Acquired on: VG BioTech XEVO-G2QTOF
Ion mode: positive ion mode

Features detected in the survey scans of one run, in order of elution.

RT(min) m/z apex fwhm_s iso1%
11.82 289.142 4.8e2 3 29
11.82 170.096 4.4e2 2 -
11.82 391.281 4.8e2 3 -
11.82 679.347 3.1e2 1 -
11.83 607.293 4.5e2 2 -
11.83 271.977 3.0e2 2 -
11.83 289.146 3.5e2 1 -
11.83 327.194 3.1e2 1 -
11.84 229.141 5.2e2 3 -
11.84 415.282 3.9e2 1 -
11.84 146.982 5.3e2 3 -
11.84 215.127 4.5e2 1 -
11.84 171.148 4.4e2 2 -
11.85 422.299 3.2e2 3 -
11.85 217.108 3.0e2 1 -
11.85 338.342 3.4e2 1 -
11.86 182.190 5.0e2 1 -
11.86 375.210 6.0e2 1 34
11.86 289.140 4.4e2 4 22
11.86 104.106 5.2e2 1 -
11.86 171.146 3.6e2 1 -
11.86 459.310 2.9e2 1 -
11.86 170.096 4.8e2 3 -
11.87 249.204 4.2e2 1 -
11.87 409.267 3.0e2 2 -
11.87 174.128 5.5e2 4 -
11.87 182.190 4.8e2 2 -
11.87 217.105 4.1e2 1 -
11.87 115.085 2.9e2 1 -
11.88 229.142 6.7e2 2 -
11.88 607.290 4.1e2 1 -
11.88 429.236 4.5e2 2 -
11.88 338.339 2.9e2 1 28
11.89 422.301 3.5e2 2 -
11.89 102.090 3.0e2 1 -
11.89 196.064 4.4e2 5 -
11.89 234.016 3.8e2 1 -
11.90 375.215 6.4e2 2 -
11.90 130.159 3.3e2 3 -
11.90 271.971 2.7e2 2 -
11.90 327.198 2.8e2 1 -
11.90 229.143 5.4e2 1 -
11.90 234.020 3.9e2 1 -
11.91 430.246 2.9e2 2 -
11.91 607.300 2.9e2 1 35
11.91 171.150 4.8e2 2 -
11.92 429.239 5.2e2 5 -
11.92 112.087 4.3e2 1 -
11.92 171.148 3.8e2 1 -
11.92 375.213 6.6e2 1 -
11.92 231.100 4.8e2 5 -
11.92 354.283 3.0e2 2 -
11.92 234.024 4.0e2 1 -
11.93 368.297 4.3e2 2 -
11.93 419.316 4.0e2 2 -
11.93 234.015 3.7e2 1 -
11.93 607.286 2.9e2 1 -
11.93 158.097 3.7e2 3 -
11.93 271.977 3.7e2 3 -
11.93 187.126 3.4e2 2 -
11.93 196.064 3.1e2 2 -
11.93 245.116 6.5e2 2 16
11.93 217.110 3.1e2 1 -
11.94 102.127 3.0e2 4 -
11.94 271.973 2.7e2 1 -
11.94 234.018 4.7e2 2 -
11.94 289.142 4.4e2 1 -
11.94 249.208 3.5e2 2 -
11.94 458.282 2.8e2 1 -
11.95 146.980 6.2e2 3 -
11.95 368.300 3.3e2 1 -
11.95 112.089 4.5e2 1 -
11.95 607.287 2.7e2 1 -
11.95 139.915 4.3e2 1 -
11.96 375.214 6.7e2 1 -
11.96 289.138 2.9e2 1 -
11.96 368.305 3.4e2 2 -
11.96 419.314 6.3e2 1 -
11.96 338.340 2.7e2 2 -
11.97 171.149 5.9e2 1 -
11.97 173.078 3.9e2 1 -
11.97 217.102 3.3e2 1 -
11.97 249.202 2.8e2 1 -
11.97 279.101 4.8e2 1 -
11.97 149.024 3.7e2 1 -
11.97 170.094 3.6e2 2 -
11.97 146.983 3.4e2 1 -
11.98 229.141 6.1e2 5 -
11.98 187.125 3.4e2 0 -
11.98 289.137 3.0e2 1 -
11.98 249.206 4.8e2 1 -
11.98 174.124 3.0e2 1 -
11.98 170.099 4.0e2 1 -
11.98 207.158 3.0e2 1 -
11.98 233.080 5.1e2 1 -
11.99 279.093 6.4e2 1 -
11.99 217.106 4.0e2 3 -
11.99 359.239 3.2e2 1 -
11.99 289.141 4.1e2 1 -
11.99 375.214 6.4e2 4 -
11.99 391.283 3.1e2 1 17
12.00 182.189 5.5e2 1 -
12.00 102.127 3.5e2 1 -
12.00 368.299 2.8e2 4 -
12.01 217.109 2.9e2 1 -
12.01 170.097 5.2e2 1 -
12.01 130.161 3.7e2 1 -
12.02 158.096 3.7e2 2 -
12.02 231.102 5.1e2 1 -
12.02 249.212 3.5e2 1 -
12.02 173.080 2.8e2 2 -
12.03 229.143 5.9e2 1 -
12.03 217.105 4.2e2 1 -
12.03 196.066 4.0e2 2 -
12.03 419.319 4.1e2 2 -
12.04 429.245 4.0e2 1 -
12.04 249.208 5.4e2 1 -
12.04 217.108 3.8e2 1 -
12.05 139.915 2.9e2 1 -
12.05 102.128 3.1e2 2 -
12.05 251.189 2.9e2 2 -
12.05 271.975 2.9e2 1 -
12.05 419.312 4.5e2 1 -
12.05 359.239 3.1e2 2 -
12.05 250.178 2.8e2 3 -
12.05 234.020 5.8e2 1 -
12.05 509.322 5.5e2 1 -
12.06 228.197 3.7e2 2 -
12.06 215.126 6.3e2 7 -
12.06 182.194 3.8e2 1 -
12.06 146.981 5.9e2 5 -
12.06 354.284 3.5e2 1 -
12.07 340.350 2.9e2 2 -
12.07 139.915 2.8e2 2 -
12.07 289.142 4.1e2 2 -
12.07 266.148 3.2e2 1 -
12.07 231.100 3.5e2 3 -
12.07 391.280 3.1e2 1 -
12.07 170.096 2.9e2 1 -
12.07 503.336 3.0e2 1 -
12.08 229.142 5.9e2 4 -
12.08 158.096 3.4e2 1 -
12.08 354.289 3.2e2 1 -
12.09 174.129 5.6e2 6 -
12.09 280.101 3.5e2 1 -
12.09 251.184 3.2e2 1 -
12.09 217.107 5.6e2 2 -
12.09 234.020 4.7e2 0 -
12.10 149.025 3.0e2 1 -
12.10 289.144 4.2e2 1 -
12.10 207.161 2.7e2 3 -
12.10 245.121 6.4e2 1 -
12.10 280.095 2.8e2 1 -
12.10 229.138 4.5e2 1 -
12.10 354.285 3.1e2 2 -
12.11 182.191 4.0e2 2 -
12.11 430.241 2.8e2 0 -
12.11 289.140 3.5e2 1 -
12.11 170.098 5.6e2 1 -
12.11 234.020 5.0e2 2 -
12.12 339.357 3.0e2 1 -
12.12 171.151 4.1e2 2 -
12.12 112.086 4.2e2 4 -
12.12 171.147 2.8e2 1 -
12.12 170.097 3.5e2 1 -
12.12 273.165 4.9e2 1 -
12.12 217.101 3.7e2 1 -
12.12 196.064 3.0e2 4 -
12.13 684.200 3.5e2 1 -
12.13 339.351 2.8e2 1 -
12.13 375.220 3.2e2 1 -
12.13 229.142 5.7e2 3 -
12.13 375.214 5.2e2 1 -
12.13 249.206 3.8e2 2 -
12.13 115.086 2.9e2 1 -
12.13 215.127 5.8e2 1 -
12.13 289.145 4.5e2 1 -
12.13 104.106 4.1e2 2 -
12.14 102.129 4.6e2 0 -
12.14 813.480 5.0e2 1 -
12.14 359.239 2.9e2 1 -
12.14 813.500 6.1e2 1 -
12.14 182.190 4.7e2 1 -
12.15 814.490 5.1e2 1 39
12.15 429.237 4.9e2 2 -
12.15 171.149 3.2e2 1 -
12.15 375.209 6.4e2 1 -
12.15 814.507 4.8e2 0 -
12.15 339.345 3.0e2 0 -
12.15 174.129 5.8e2 2 -
12.15 705.131 4.4e2 3 -
12.15 368.298 4.0e2 1 -
12.15 698.227 2.9e2 2 -
12.16 232.018 3.3e2 1 -
12.16 229.146 4.8e2 1 -
12.16 245.123 3.5e2 1 -
12.16 251.189 3.1e2 1 -
12.16 171.153 4.2e2 1 -
12.17 231.099 4.1e2 11 -
12.17 234.022 3.8e2 3 -
